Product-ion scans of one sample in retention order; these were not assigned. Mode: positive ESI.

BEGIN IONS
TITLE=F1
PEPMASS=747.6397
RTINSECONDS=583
747.6409 100
677.6462 84
712.5728 79
59.0636 13
712.6841 9
411.3848 7
341.3065 7
343.2281 3
344.2285 2
END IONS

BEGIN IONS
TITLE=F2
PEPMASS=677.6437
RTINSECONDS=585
677.6469 100
429.3741 23
617.1797 21
579.5374 3
165.0911 2
616.1850 2
675.5046 1
558.1675 1
371.0554 1
205.1226 1
END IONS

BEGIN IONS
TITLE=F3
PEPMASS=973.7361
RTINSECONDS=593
973.7288 100
968.7723 54
623.5041 15
647.5054 12
621.4849 3
951.7475 3
968.6941 2
649.5178 1
645.4872 1
END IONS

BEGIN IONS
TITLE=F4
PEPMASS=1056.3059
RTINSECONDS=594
1056.2983 100
1054.2963 51
973.7241 32
355.0697 12
1009.6876 7
429.0888 6
968.7690 6
503.1070 5
1009.8023 4
299.0620 4
357.0693 3
356.0703 3
1053.9264 2
1039.2720 2
949.7229 2
281.0511 2
239.0954 2
505.1076 2
431.0869 2
221.0847 2
951.7352 2
359.0275 2
END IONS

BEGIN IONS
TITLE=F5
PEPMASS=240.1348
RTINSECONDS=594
240.1357 100
198.1045 40
127.0848 25
85.0419 21
158.0132 13
180.0669 10
84.0823 10
55.0207 6
225.0449 4
END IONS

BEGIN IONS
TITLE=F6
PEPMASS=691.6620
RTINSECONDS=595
573.4901 100
691.6605 61
597.4871 19
311.2567 3
END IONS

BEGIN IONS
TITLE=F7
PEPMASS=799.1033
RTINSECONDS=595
411.0477 100
217.0178 73
691.6598 68
573.4882 59
605.0771 41
799.1061 17
597.4865 11
587.0619 9
781.0854 3
END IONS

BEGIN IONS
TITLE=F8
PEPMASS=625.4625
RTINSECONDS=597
623.5034 100
625.4718 33
337.2785 10
285.1702 7
303.1823 7
237.0836 6
195.0361 4
269.2283 3
371.0551 3
551.4266 3
END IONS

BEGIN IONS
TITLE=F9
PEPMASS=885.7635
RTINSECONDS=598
885.7640 100
875.7116 63
880.7449 41
59.0637 6
599.5008 2
595.4772 1
573.4875 1
863.6917 1
600.5050 1
621.4828 1
END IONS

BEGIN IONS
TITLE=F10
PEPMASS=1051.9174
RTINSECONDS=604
1051.9161 100
1011.7010 42
978.7546 41
1011.8140 40
926.7278 37
184.0733 16
951.7423 13
953.7490 11
978.8432 7
1033.9214 4
929.7450 2
795.6808 1
625.5247 1
649.5166 1
637.4769 1
601.5161 1
END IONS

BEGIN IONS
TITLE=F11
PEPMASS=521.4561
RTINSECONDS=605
445.3675 100
521.4582 91
427.3583 12
417.3766 10
307.3029 8
289.2918 6
399.3648 4
359.0284 4
165.0914 4
163.1494 3
385.3526 3
403.3595 3
139.0751 3
193.0883 2
277.2124 2
409.3414 2
319.2309 2
375.2934 2
END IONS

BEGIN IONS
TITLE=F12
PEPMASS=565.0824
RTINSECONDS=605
371.0554 100
195.0363 26
521.4576 22
329.0083 14
445.3695 11
565.0844 6
310.9974 5
268.9497 3
353.0461 2
END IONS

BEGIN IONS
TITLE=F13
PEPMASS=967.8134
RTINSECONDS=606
902.7318 100
908.7725 54
967.8168 45
563.5038 9
561.4898 5
575.5035 4
901.7327 4
88.0770 3
891.7485 3
649.5226 2
576.5067 2
END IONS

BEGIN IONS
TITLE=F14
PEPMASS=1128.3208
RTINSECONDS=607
972.8063 100
1128.3193 62
651.5349 31
625.5222 16
955.7803 12
675.5408 8
627.5386 8
623.5065 8
429.0910 7
355.0700 6
649.5217 6
673.5195 3
503.1068 3
653.5546 2
337.2746 2
END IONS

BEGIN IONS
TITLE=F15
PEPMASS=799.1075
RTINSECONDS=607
573.4898 100
411.0476 31
217.0186 16
605.0767 10
547.4744 5
799.1055 5
587.0556 2
END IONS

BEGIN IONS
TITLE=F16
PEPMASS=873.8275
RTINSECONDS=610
576.5037 100
575.5002 81
856.7455 73
600.5048 72
602.5197 69
574.4896 64
599.5017 57
601.5172 50
573.4866 47
838.7365 12
578.5204 10
263.2378 9
577.5189 9
871.0100 8
855.7450 7
604.5368 5
264.2415 5
337.2747 4
313.2747 4
245.2272 3
339.2904 3
603.5372 3
END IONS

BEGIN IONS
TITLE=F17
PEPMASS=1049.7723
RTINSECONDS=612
1004.7783 100
195.0364 48
1049.7769 37
953.7587 14
END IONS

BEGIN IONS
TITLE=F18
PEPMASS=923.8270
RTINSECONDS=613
578.5211 100
576.5062 93
577.5179 76
575.5030 70
906.7637 65
650.5227 60
624.5078 40
649.5200 29
903.7424 28
623.5038 25
626.5224 24
602.5236 23
601.5188 15
313.2636 13
625.5204 12
311.2378 10
920.8672 10
652.5383 8
314.2645 7
312.2418 6
339.2908 6
888.7512 6
END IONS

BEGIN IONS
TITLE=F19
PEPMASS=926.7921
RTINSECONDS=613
578.5232 100
576.5087 78
909.7835 66
577.5201 65
650.5256 53
575.5063 49
626.5237 47
602.5229 46
627.5280 41
629.5421 39
923.7906 36
628.5392 35
624.5106 33
603.5273 30
601.5175 24
649.5192 20
625.5168 20
906.7615 19
623.5036 16
579.5221 12
652.5364 11
600.5079 11
END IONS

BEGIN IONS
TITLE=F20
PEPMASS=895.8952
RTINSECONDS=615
886.7871 100
587.5037 76
589.5192 73
601.5195 73
869.7625 14
599.5025 6
603.5363 6
615.5383 4
573.4847 3
END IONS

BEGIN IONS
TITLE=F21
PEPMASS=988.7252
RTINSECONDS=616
980.7792 100
988.7205 27
903.7430 24
930.7637 5
END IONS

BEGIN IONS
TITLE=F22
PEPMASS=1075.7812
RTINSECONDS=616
903.7422 100
980.7772 98
988.7200 86
195.0354 64
1075.7908 52
930.7627 24
988.8095 10
980.8685 5
928.7521 4
906.7480 3
881.7466 2
892.8454 2
END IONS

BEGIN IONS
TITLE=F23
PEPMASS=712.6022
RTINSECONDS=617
369.3526 100
649.5195 95
712.6053 14
367.3366 8
161.1312 3
339.2950 2
215.1784 2
147.1157 2
361.2758 2
END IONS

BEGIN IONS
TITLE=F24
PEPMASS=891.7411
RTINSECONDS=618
872.7732 100
551.5056 72
599.5061 44
575.5045 15
573.4897 11
855.7480 11
577.5193 9
313.2754 8
59.0636 8
853.7257 8
601.5209 7
603.5360 6
549.4888 5
605.5541 4
287.2391 3
269.2284 3
203.1795 2
END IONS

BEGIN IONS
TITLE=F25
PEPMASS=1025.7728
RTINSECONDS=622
950.8156 100
651.5323 50
601.5195 39
653.5500 32
933.7936 29
629.5499 20
575.5021 13
603.5322 12
195.0362 12
1025.7697 10
677.5500 8
627.5356 7
339.2915 4
679.5616 4
915.7844 3
337.2766 3
625.5302 3
623.5023 3
315.2672 2
577.5190 2
END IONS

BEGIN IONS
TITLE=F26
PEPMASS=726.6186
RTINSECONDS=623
601.5201 100
369.3524 46
381.3530 13
367.3385 10
688.6015 8
726.6258 4
END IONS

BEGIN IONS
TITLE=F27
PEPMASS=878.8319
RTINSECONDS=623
857.7610 100
578.5146 47
579.5213 44
604.5304 38
577.5118 34
580.5293 27
603.5276 26
605.5332 24
601.5195 20
581.5306 18
576.5026 14
861.7758 10
602.5262 8
575.5036 8
606.5451 7
839.7532 6
758.5684 3
876.0233 3
607.5486 3
871.7680 3
527.4868 3
END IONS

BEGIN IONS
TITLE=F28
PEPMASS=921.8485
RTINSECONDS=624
905.7595 100
912.8042 62
613.5199 10
603.5348 9
591.5345 8
577.5180 8
895.7757 7
639.5363 4
625.5172 3
589.5197 3
623.5043 3
601.5165 3
END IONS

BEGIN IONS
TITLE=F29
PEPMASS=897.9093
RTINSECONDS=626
719.5757 100
351.2303 14
END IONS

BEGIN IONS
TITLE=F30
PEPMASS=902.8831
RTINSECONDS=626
603.5272 100
602.5232 90
605.5425 61
604.5394 60
885.7855 42
601.5189 42
629.5444 13
578.5247 10
600.5093 10
579.5279 9
628.5403 9
577.5178 7
867.7750 7
899.9539 5
576.5088 3
599.5054 3
265.2527 3
339.2907 3
340.2942 3
627.5363 2
719.5779 2
263.2385 2
END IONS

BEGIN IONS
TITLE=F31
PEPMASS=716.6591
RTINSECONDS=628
697.5833 100
370.3564 92
371.3596 53
369.3522 41
395.3678 6
699.6007 3
328.2336 2
327.2309 2
END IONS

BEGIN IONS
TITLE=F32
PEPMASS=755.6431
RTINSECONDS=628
370.3570 100
371.3595 62
369.3517 54
697.5826 43
716.6241 41
395.3661 7
161.1319 3
699.5991 3
370.3105 3
755.6429 3
147.1178 3
244.2162 3
203.1779 2
260.2433 2
148.1202 2
162.1351 2
END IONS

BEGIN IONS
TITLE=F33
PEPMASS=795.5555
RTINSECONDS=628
370.3560 100
716.6283 75
371.3576 62
369.3519 57
697.5771 41
795.5607 35
367.1959 25
367.1671 6
755.6424 6
287.2693 5
175.1525 4
699.5933 4
755.6181 3
697.6369 3
755.7594 3
679.5783 3
257.2278 2
244.2138 2
135.1183 2
161.1369 2
233.2222 2
END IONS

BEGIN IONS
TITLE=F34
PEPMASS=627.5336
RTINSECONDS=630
627.5352 100
371.3603 42
589.5217 24
339.2898 5
371.3189 2
260.2491 2
216.1835 2
161.1321 2
265.2578 2
289.2813 2
203.1755 1
273.2612 1
201.0413 1
175.1454 1
189.1639 1
245.2258 1
234.2304 1
329.3129 1
145.1043 1
163.1430 1
244.2105 1
217.1890 1
END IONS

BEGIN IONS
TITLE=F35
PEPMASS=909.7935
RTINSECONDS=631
909.7839 100
881.7601 29
893.7592 20
627.5317 2
577.5208 2
603.5343 1
625.5151 1
891.7838 1
599.5027 1
906.8975 1
653.5521 1
626.5195 1
605.5483 1
END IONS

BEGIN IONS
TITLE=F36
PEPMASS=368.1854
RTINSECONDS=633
313.2803 100
287.2767 48
257.2286 33
259.2451 24
259.0677 18
287.2352 14
175.1465 8
161.1315 8
218.0212 8
287.2201 7
231.2105 6
163.1475 6
269.2278 6
217.0211 5
205.0875 5
203.1756 5
313.1655 5
313.2479 5
313.3106 5
159.1166 4
259.1755 4
259.2232 4
END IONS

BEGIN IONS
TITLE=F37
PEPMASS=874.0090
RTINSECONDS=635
603.5366 100
381.3527 36
678.6106 12
383.3678 9
618.1762 6
576.5127 4
369.3534 4
600.5104 3
574.4910 3
297.2573 2
END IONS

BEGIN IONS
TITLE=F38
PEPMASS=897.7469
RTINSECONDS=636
603.5362 100
873.7752 46
381.3521 25
264.2680 16
678.6196 12
576.5128 12
615.6254 11
265.2721 9
600.5072 8
575.5017 8
383.3699 6
574.4883 6
618.1927 5
873.8710 4
614.6252 4
894.9050 4
873.7049 4
602.5129 4
873.8391 4
679.9781 4
856.7350 3
369.3468 3
END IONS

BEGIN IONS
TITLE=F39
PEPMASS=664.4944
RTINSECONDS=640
649.5916 100
591.5371 30
369.3527 12
361.3101 11
373.3126 7
305.2465 3
347.2932 2
END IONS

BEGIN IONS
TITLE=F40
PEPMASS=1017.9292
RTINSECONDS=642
933.7924 100
1017.9402 43
369.3525 16
END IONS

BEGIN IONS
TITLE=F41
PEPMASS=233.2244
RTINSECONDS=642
161.1311 100
233.2273 57
149.1319 33
146.8750 15
121.1012 12
93.0691 9
148.8897 9
107.0893 7
163.1473 5
135.1170 5
71.0948 5
69.0721 2
END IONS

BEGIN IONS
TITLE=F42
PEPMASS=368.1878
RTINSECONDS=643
313.2888 100
259.0658 82
259.2394 50
218.0231 36
233.2287 25
149.0223 21
217.0218 20
259.1696 18
307.9767 17
161.1309 14
226.9833 13
189.1609 13
257.2233 9
187.1452 8
149.0292 8
147.1170 7
217.1975 7
158.0111 7
176.0270 7
163.8630 6
148.1282 6
163.1501 6
END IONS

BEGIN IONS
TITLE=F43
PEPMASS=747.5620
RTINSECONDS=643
369.3525 100
747.5603 23
692.6333 20
319.1964 4
161.1319 3
243.2101 3
147.1171 2
287.2737 2
END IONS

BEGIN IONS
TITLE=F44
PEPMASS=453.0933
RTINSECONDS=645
399.3912 100
259.0653 38
217.0178 12
453.0921 5
161.1330 2
END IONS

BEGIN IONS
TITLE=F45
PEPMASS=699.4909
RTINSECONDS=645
399.3917 100
699.4968 80
561.5235 53
259.0656 40
601.5121 15
657.1752 15
217.0193 14
579.5358 12
639.1618 12
453.0969 11
595.1732 8
330.2477 8
329.2456 7
399.2276 5
617.5022 5
561.3527 4
697.4004 4
657.2094 2
189.1617 2
END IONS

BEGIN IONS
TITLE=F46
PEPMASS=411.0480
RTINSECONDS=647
217.0184 100
397.3846 33
411.0475 16
161.1321 4
147.1167 3
END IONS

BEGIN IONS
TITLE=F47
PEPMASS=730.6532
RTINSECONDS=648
383.3674 100
701.6246 45
680.6345 16
579.5354 8
730.6526 7
701.5026 3
701.5512 2
680.5818 2
END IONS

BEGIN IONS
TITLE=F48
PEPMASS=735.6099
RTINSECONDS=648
383.3665 100
735.6071 58
701.6235 42
680.6321 16
730.6473 12
701.5635 7
579.5282 5
680.6595 4
369.3485 3
701.4825 3
353.2464 2
579.5546 2
519.4799 2
END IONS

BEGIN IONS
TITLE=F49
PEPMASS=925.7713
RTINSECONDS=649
925.7682 100
919.8391 55
883.7729 30
620.5681 4
604.5400 3
603.5381 3
619.5633 2
631.5667 1
END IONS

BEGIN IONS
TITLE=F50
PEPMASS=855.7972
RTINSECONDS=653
673.5905 100
855.7991 51
397.3846 12
305.2445 5
369.3537 5
585.5479 3
744.6710 3
579.5385 2
END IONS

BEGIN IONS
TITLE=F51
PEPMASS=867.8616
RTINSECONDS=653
580.5377 100
579.5343 78
865.0776 3
578.7079 2
253.2536 2
END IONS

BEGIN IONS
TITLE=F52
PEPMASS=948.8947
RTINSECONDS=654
580.5403 100
579.5365 55
867.8021 21
948.8978 19
END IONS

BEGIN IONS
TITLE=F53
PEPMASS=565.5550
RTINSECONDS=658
565.5571 100
371.0548 47
397.3830 42
195.0354 16
329.0082 7
310.9969 3
268.9494 2
372.0577 1
353.0476 1
END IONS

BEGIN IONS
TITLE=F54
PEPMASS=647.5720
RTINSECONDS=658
647.5720 100
565.5552 72
371.0550 27
453.0935 7
259.0648 7
195.0358 7
329.0097 5
397.3856 3
217.0185 3
279.2297 3
310.9989 2
565.0854 2
END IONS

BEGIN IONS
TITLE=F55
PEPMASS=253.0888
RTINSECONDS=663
195.0364 100
59.0635 39
116.9684 38
253.0902 9
217.0181 9
134.9785 3
152.9887 2
88.9374 2
END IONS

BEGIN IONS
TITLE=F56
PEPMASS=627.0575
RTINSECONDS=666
238.9997 100
385.3751 75
433.0293 68
609.0478 43
393.0363 38
383.3683 36
217.0178 16
627.0578 15
450.9810 2
411.0451 2
END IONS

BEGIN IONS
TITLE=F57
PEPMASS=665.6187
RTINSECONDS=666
239.0004 100
433.0296 79
609.0463 49
393.0380 46
385.3764 29
217.0192 21
627.0555 15
383.3672 14
626.9905 6
301.2922 5
648.5524 4
411.0391 3
411.0623 2
385.2317 2
627.3483 2
END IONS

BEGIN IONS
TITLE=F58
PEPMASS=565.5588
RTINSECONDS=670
371.0550 100
565.5568 92
259.0650 50
195.0353 35
329.0073 17
218.0216 6
310.9970 6
268.9493 5
217.0178 3
353.0429 3
372.0600 3
END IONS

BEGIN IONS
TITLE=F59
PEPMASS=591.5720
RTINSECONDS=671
591.5711 100
565.5579 34
371.0536 32
195.0358 8
329.0102 4
310.9952 3
259.0643 2
565.0903 2
448.9926 1
353.0443 1
372.0615 1
71.0878 1
268.9473 1
533.3566 1
57.0723 1
565.2681 1
END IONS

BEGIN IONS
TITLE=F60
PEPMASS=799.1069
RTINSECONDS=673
411.0474 100
217.0182 58
619.6024 51
607.5670 43
605.0772 37
617.5875 18
799.1088 16
617.1844 7
587.0609 6
393.0388 2
558.1711 2
END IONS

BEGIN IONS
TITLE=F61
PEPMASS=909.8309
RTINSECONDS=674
608.5715 100
607.5682 78
END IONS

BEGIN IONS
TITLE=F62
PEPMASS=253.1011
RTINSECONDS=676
195.0362 100
59.0635 37
116.9682 35
134.9780 3
152.9887 2
END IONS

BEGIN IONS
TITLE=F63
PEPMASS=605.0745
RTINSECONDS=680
217.0183 100
411.0478 95
605.0751 11
587.0563 3
END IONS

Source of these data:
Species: Mus musculus
Study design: Agouti mouse dams were fed control, Mediterranean or western diets before and during pregnancy and lactation. Plasma lipidomics of offspring at about 10 months of age tests whether prenatal diet changes lipid composition and metabolic risk.
Time: 10.5 months of age
Method: QTOF positive mode
Material: plasma
Treatment: western diet (maternal)
Study: Metabolomics Workbench ST000779 - GNPS - Lipidomics pilot project for mice exposure to bisphenol A and high fat diets
